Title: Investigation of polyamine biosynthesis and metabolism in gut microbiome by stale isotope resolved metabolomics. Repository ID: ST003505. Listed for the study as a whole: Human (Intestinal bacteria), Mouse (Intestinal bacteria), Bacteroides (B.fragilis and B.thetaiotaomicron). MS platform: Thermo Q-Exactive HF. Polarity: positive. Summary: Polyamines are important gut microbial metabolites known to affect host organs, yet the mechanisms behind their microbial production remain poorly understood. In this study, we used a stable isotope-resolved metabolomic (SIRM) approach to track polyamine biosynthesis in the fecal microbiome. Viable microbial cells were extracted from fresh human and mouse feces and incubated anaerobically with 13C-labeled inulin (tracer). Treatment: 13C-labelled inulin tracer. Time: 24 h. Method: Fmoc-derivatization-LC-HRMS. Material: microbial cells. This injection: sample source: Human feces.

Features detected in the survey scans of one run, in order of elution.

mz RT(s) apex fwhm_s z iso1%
80.0500 581 1.5e6 4 - -
101.0964 582 1.2e6 5 - -
89.0602 582 2.3e6 4 - -
130.1198 583 7.6e5 3 - -
102.1280 584 1.9e6 2 - -
81.0704 584 1.7e6 4 - -
89.0602 584 2.4e6 1 - -
79.0548 584 1.3e6 4 - -
102.0916 584 5.8e5 2 - -
130.1541 585 2.1e6 14 - -
131.1560 585 1.0e6 7 - -
99.5125 585 7.1e5 5 - -
275.2578 585 5.3e5 142 - -
114.0915 586 2.9e6 13 - -
89.0602 586 2.4e6 3 - -
79.0548 586 1.4e6 17 - -
104.0498 586 1.8e6 2 1 8
80.0500 586 1.5e6 2 1 10
81.0704 587 1.8e6 2 - -
116.0528 587 1.4e6 2 - -
102.1280 587 2.0e6 2 - -
139.1116 587 1.3e6 86 - -
124.0869 587 5.8e5 7 - -
102.1280 588 2.0e6 2 - -
124.0869 588 5.2e5 4 - -
89.0602 589 2.2e6 2 - -
95.0859 589 5.1e5 26 - -
101.0964 589 1.2e6 6 - -
81.0704 590 1.7e6 2 - -
136.0214 590 1.5e6 4 - -
91.0394 591 1.1e6 2 - -
81.0704 591 1.6e6 2 - -
171.1378 591 1.2e6 7 1 12
102.1280 591 2.2e6 5 - -
136.0213 591 1.3e6 3 - -
131.1566 591 1.0e6 1 - -
200.2006 591 6.1e5 11 - -
80.0500 592 1.5e6 5 - -
116.0528 592 1.5e6 5 - -
149.0595 592 5.3e5 7 - -
